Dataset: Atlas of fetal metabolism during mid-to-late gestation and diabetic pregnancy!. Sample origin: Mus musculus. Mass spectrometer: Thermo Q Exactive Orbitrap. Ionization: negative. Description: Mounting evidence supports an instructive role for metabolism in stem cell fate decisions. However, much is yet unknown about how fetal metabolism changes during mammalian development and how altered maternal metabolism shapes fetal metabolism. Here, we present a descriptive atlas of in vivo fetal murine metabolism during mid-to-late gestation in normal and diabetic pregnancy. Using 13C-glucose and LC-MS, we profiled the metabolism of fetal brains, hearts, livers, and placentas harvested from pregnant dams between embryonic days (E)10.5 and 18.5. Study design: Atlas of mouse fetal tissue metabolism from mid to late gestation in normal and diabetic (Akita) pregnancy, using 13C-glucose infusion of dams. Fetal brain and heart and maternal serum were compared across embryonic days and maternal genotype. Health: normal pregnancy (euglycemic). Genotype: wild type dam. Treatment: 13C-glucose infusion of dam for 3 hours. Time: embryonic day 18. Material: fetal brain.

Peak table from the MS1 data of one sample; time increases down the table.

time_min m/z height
9.13 179.0646 1.1e5
9.13 479.0752 1.1e5
9.13 176.9079 9.8e4
9.13 196.8927 9.6e4
9.13 225.9829 9.2e4
9.13 194.9572 9.1e4
9.13 382.9928 8.9e4
9.13 125.0224 8.4e4
9.13 176.9256 8.1e4
9.13 252.9224 7.3e4
9.13 219.0343 6.8e4
9.13 252.0372 6.4e4
9.13 434.8610 6.4e4
9.13 318.9870 6.3e4
9.13 96.9719 6.2e4
9.13 179.0674 5.8e4
9.13 440.0309 5.4e4
9.13 292.8661 5.3e4
9.13 406.0305 5.2e4
9.13 175.9446 5.0e4
9.13 245.0259 4.8e4
9.13 364.9825 4.7e4
9.13 400.9442 4.3e4
9.13 177.0385 4.3e4
9.13 375.0070 4.2e4
9.13 239.9783 4.1e4
9.13 311.1666 3.9e4
9.13 502.0270 3.6e4
9.13 336.9975 3.5e4
9.13 473.0640 3.4e4
9.13 302.9679 3.3e4
9.13 396.9765 3.1e4
9.13 297.1507 3.0e4
9.13 280.0336 2.8e4
9.13 401.0268 2.8e4
9.18 133.9985 1.9e5
9.18 238.9751 1.3e5
9.18 135.0018 1.3e5
9.18 134.0209 1.2e5
9.18 416.9632 1.0e5
9.18 393.0272 9.9e4
9.18 133.0328 9.1e4
9.18 135.0103 8.6e4
9.18 519.0483 7.9e4
9.18 549.0586 7.6e4
9.18 362.9939 7.4e4
9.18 432.8533 6.8e4
9.18 198.9158 6.0e4
9.18 457.9827 5.9e4
9.18 72.0154 5.7e4
9.18 235.0118 5.6e4
9.18 135.0329 5.4e4
9.18 418.9707 5.3e4
9.18 192.0493 5.3e4
9.18 72.9912 4.9e4
9.18 510.8557 4.8e4
9.18 219.0467 4.4e4
9.18 136.0050 4.3e4
9.18 159.0278 4.2e4
9.18 234.9118 3.9e4
9.23 171.9988 1.8e5
9.23 392.0238 1.8e5
9.23 266.9658 1.6e5
9.23 484.9832 1.4e5
9.23 295.0510 1.3e5
9.23 349.0192 1.3e5
9.23 314.8779 1.0e5
9.23 316.9518 9.6e4
9.23 296.0543 7.7e4
9.23 350.0226 6.1e4
9.23 378.9788 5.9e4
9.23 287.0269 4.9e4
9.23 269.9759 4.9e4
9.23 446.9731 4.6e4
9.23 236.9863 3.7e4
9.23 283.0281 3.7e4
9.23 325.1821 3.6e4
9.28 394.0645 2.1e5
9.28 417.0177 1.6e5
9.28 535.0328 1.4e5
9.28 497.0512 8.2e4
9.28 135.0335 7.1e4
9.28 336.8848 7.0e4
9.28 322.0512 5.5e4
9.28 419.0244 5.1e4
9.28 135.0225 4.9e4
9.28 498.0547 4.7e4
9.28 380.0200 4.5e4
9.28 206.9811 4.4e4
9.28 351.0258 4.0e4
9.28 505.0371 3.7e4
9.28 312.9754 3.7e4
9.28 348.0232 3.2e4
9.28 475.0267 3.1e4
9.28 94.9907 3.1e4
9.34 377.0100 1.6e5
9.34 411.9925 1.1e5
9.34 328.9347 5.3e4
9.34 387.0898 5.0e4
9.34 379.0160 4.2e4
9.34 422.0226 4.1e4
9.34 323.0547 2.9e4
9.34 454.8353 2.2e4
9.39 289.1134 2.2e5
9.39 423.0194 1.7e5
9.39 152.9842 9.2e4
9.39 242.0321 7.9e4
9.39 182.9699 6.2e4
9.39 207.0445 6.1e4
9.39 390.9518 5.5e4
9.39 283.5234 5.3e4
9.39 207.0026 4.1e4
9.39 304.9801 3.6e4
9.39 203.1019 2.8e4
9.39 308.0801 1.9e4
9.44 282.0183 1.6e5
9.44 293.9671 1.5e5
9.44 346.9452 7.9e4
9.44 135.0435 7.4e4
9.44 523.0535 6.9e4
9.44 283.0214 5.5e4
9.44 587.0257 4.9e4
9.44 182.9948 3.7e4
9.44 364.9556 2.9e4
9.44 135.0692 2.7e4
9.44 763.1854 2.3e4
9.44 91.0293 2.1e4
9.49 338.9862 1.6e5
9.49 665.2101 1.5e5
9.49 449.0304 1.1e5
9.49 126.0012 4.5e4
9.49 178.9013 4.4e4
9.49 79.9552 3.6e4
9.49 371.9436 2.8e4
9.49 153.9961 2.6e4
9.49 127.0493 1.8e4
9.55 536.0649 8.4e4
9.55 723.9059 6.4e4
9.55 460.0238 3.9e4
9.55 641.9075 3.2e4
9.55 182.8959 3.0e4
9.55 312.4617 2.6e4
9.55 745.8895 2.2e4
9.55 279.4483 2.0e4
9.60 625.9301 1.8e5
9.60 252.4888 1.4e5
9.60 456.0187 1.1e5
9.60 276.9788 8.3e4
9.60 543.9307 7.8e4
9.60 323.0263 7.3e4
9.60 565.9566 7.0e4
9.60 284.9762 6.7e4
9.60 570.9593 6.5e4
9.60 576.9445 6.3e4
9.60 509.9980 6.2e4
9.60 465.4727 4.9e4
9.60 200.9917 4.7e4
9.60 647.9115 4.6e4
9.60 528.4539 4.1e4
9.60 424.9741 3.7e4
9.60 180.5197 3.5e4
9.60 559.9032 3.3e4
9.60 442.9719 2.7e4
9.60 583.9609 2.7e4
9.60 126.4970 2.5e4
9.60 481.0463 2.1e4
9.60 408.0085 2.0e4
9.65 467.0409 1.9e5
9.65 230.9949 1.6e5
9.65 254.9894 1.4e5
9.65 766.0132 1.2e5
9.65 663.0204 9.0e4
9.65 545.9640 8.9e4
9.65 480.9684 7.8e4
9.65 271.9981 7.7e4
9.65 549.9340 7.2e4
9.65 363.0172 6.4e4
9.65 501.0381 6.3e4
9.65 506.0236 5.8e4
9.65 259.0664 4.3e4
9.65 308.9761 3.8e4
9.65 264.9738 3.3e4
9.65 318.9982 3.1e4
9.65 439.0155 2.7e4
9.65 748.0512 2.4e4
9.65 770.0238 2.2e4
9.65 535.9448 1.9e4
9.65 645.9182 1.7e4
9.65 221.1803 1.3e4
9.71 264.0374 1.6e5
9.71 317.0968 1.1e5
9.71 282.0270 9.9e4
9.71 416.9631 8.3e4
9.71 521.0543 8.1e4
9.71 360.0070 7.9e4
9.71 522.0579 7.2e4
9.71 296.0059 5.7e4
9.71 787.9860 5.5e4
9.71 160.9601 5.1e4
9.71 415.0733 5.0e4
9.71 525.0679 4.8e4
9.71 336.9975 4.0e4
9.71 260.1231 3.7e4
9.71 281.0023 3.3e4
9.71 220.9813 2.8e4
9.71 184.9505 2.5e4
9.71 717.0709 1.8e4
9.76 182.9707 6.0e4
9.76 742.0637 5.8e4
9.76 393.0050 5.3e4
9.76 339.0336 5.3e4
9.76 378.9785 5.0e4
9.76 262.9610 4.2e4
9.76 373.0975 3.7e4
9.76 282.9605 2.4e4
9.76 302.0626 2.2e4
9.81 500.0792 1.6e5
9.81 567.1226 6.7e4
9.81 545.0984 5.7e4
9.81 205.0333 5.3e4
9.81 274.1389 5.2e4
9.81 407.0505 3.5e4
9.81 316.0318 3.5e4
9.81 186.9904 3.2e4
9.81 349.0516 2.8e4
9.81 149.0071 2.2e4
9.81 263.0399 2.1e4
9.86 511.1012 2.2e5
9.86 566.1191 1.1e5
9.86 569.1289 8.8e4
9.86 707.0808 4.0e4
9.86 401.0785 3.2e4
9.86 341.1066 2.8e4
9.86 243.0612 2.7e4
9.86 187.0955 1.2e4
9.86 226.9521 1.2e4
9.91 443.0132 1.7e5
9.91 629.1525 1.6e5
9.91 545.1458 9.3e4
9.91 200.0543 8.5e4
9.91 121.5175 8.5e4
9.91 705.1458 8.3e4
9.91 129.0412 8.1e4
9.91 810.0746 7.8e4
9.91 475.0835 7.1e4
9.91 244.0443 7.1e4
9.91 415.5175 7.0e4
9.91 130.5325 6.9e4
9.91 832.0478 6.3e4
9.91 479.0341 5.8e4
9.91 108.0360 5.8e4
9.91 75.7704 5.6e4
9.91 341.0281 4.3e4
9.91 94.9911 4.2e4
9.91 521.0167 4.1e4
9.91 443.0947 3.8e4
9.91 226.0337 3.5e4
9.91 459.0624 3.4e4
9.91 156.0281 3.2e4
9.91 155.0435 3.1e4
9.91 182.9441 2.5e4
9.91 426.5081 2.4e4
9.91 585.0904 2.2e4
9.91 322.0419 2.0e4
9.97 423.0394 1.7e5
9.97 495.1070 1.5e5
9.97 303.0992 1.5e5
9.97 303.0956 1.3e5
9.97 513.1175 1.0e5
9.97 303.1351 9.7e4
9.97 187.9936 8.6e4
9.97 288.0816 8.5e4
9.97 444.0993 8.0e4
9.97 727.1285 7.7e4
9.97 347.0450 7.6e4
9.97 303.1153 5.2e4
9.97 706.0980 4.8e4
9.97 514.1673 4.0e4
9.97 341.0366 3.6e4
9.97 302.9386 2.4e4
9.97 615.2551 2.3e4
9.97 423.9902 2.1e4
9.97 381.0583 2.1e4
9.97 96.9908 1.4e4
10.02 168.9792 1.0e5
10.02 303.0280 8.8e4
10.02 338.0637 3.6e4
10.02 195.0060 2.4e4
10.02 505.0732 1.8e4
10.02 114.9561 1.4e4
10.02 155.1058 1.4e4
10.08 593.1543 7.9e4
10.08 915.2300 3.7e4
10.08 387.0422 3.6e4
10.08 937.2106 3.6e4
10.08 211.9945 2.9e4
10.08 112.9973 1.1e4
10.13 271.0554 1.6e5
10.13 569.5472 6.3e4
10.13 259.0113 4.0e4
10.13 333.0260 3.6e4
10.13 380.0123 3.4e4
10.13 118.9966 3.3e4
10.13 329.0259 2.4e4
10.13 580.5377 2.2e4
10.13 334.0243 2.2e4
10.13 747.0655 2.1e4
10.13 618.5346 1.9e4
10.13 144.0282 1.6e4
10.13 807.0923 1.4e4
10.18 667.0597 1.4e5
10.18 731.0978 1.2e5
10.18 306.0650 1.2e5
10.18 254.9798 7.9e4
10.18 655.1053 7.9e4
10.18 182.9543 7.2e4
10.18 182.9538 6.7e4
10.18 318.0918 5.8e4
10.18 649.0921 5.8e4
10.18 393.0766 3.5e4
10.18 822.2271 3.3e4
10.18 140.0697 3.0e4
10.18 70.3480 2.1e4
10.18 152.7863 2.0e4
10.18 304.0598 1.8e4
10.18 123.9001 1.4e4
10.18 126.0541 9.7e3
10.24 744.0788 9.9e4
10.24 175.9966 9.2e4
10.24 371.5355 6.9e4
10.24 275.0865 5.1e4
10.24 356.3849 4.4e4
10.24 753.0786 3.9e4
10.24 293.5321 3.5e4
10.24 374.9837 1.9e4
10.24 200.9843 1.8e4
10.24 99.0069 1.6e4
10.24 677.0868 1.5e4
10.24 148.0313 9.3e3
10.29 204.9969 7.4e4
10.29 610.1086 6.7e4
10.29 351.0544 5.7e4
10.29 210.9703 4.4e4
10.29 262.9516 4.1e4
10.29 304.0768 4.0e4
10.29 714.2394 3.8e4
10.29 186.9631 3.6e4
10.29 288.9478 3.0e4
10.29 829.0717 2.4e4
10.29 184.0594 2.3e4
10.29 267.0367 2.2e4
10.29 554.1186 2.0e4
10.29 166.0206 1.9e4
10.29 252.9223 1.5e4
10.29 304.5509 1.3e4
10.35 201.1338 7.6e4
10.35 244.9506 4.5e4
10.35 229.0447 2.7e4
10.35 300.0373 2.7e4
10.35 390.9786 2.0e4
10.35 216.9793 1.7e4
10.35 274.0550 1.7e4
10.35 163.0229 1.5e4
10.35 226.9398 1.4e4
10.40 401.0476 2.2e5
10.40 166.9731 2.1e5
10.40 247.0554 1.4e5
10.40 246.0601 1.0e5
10.40 404.0405 7.0e4
10.40 313.0020 5.6e4
10.40 359.0377 5.2e4
10.40 387.0322 5.0e4
10.40 169.9832 3.7e4
10.40 345.0214 2.6e4
10.40 228.0494 1.9e4
10.40 180.9793 1.8e4
10.40 312.0056 1.7e4
10.40 182.9487 1.6e4
10.40 240.1418 9.3e3
10.45 288.9852 2.0e5
10.45 344.0268 1.6e5
10.45 252.9129 1.5e5
10.45 282.9511 1.4e5
10.45 308.0458 1.1e5
10.45 298.0248 9.3e4
10.45 196.9298 9.0e4
10.45 158.9325 8.4e4
10.45 348.9001 7.0e4
10.45 306.9957 6.6e4
10.45 272.9125 6.0e4
10.45 254.9020 5.4e4
10.45 267.9507 5.3e4
10.45 232.8815 5.0e4
10.45 97.9576 4.9e4
10.45 136.9380 4.8e4
10.45 238.8900 4.7e4
10.45 218.9031 4.2e4
10.45 395.0849 3.7e4
10.45 152.9156 3.6e4
10.45 272.9200 3.5e4
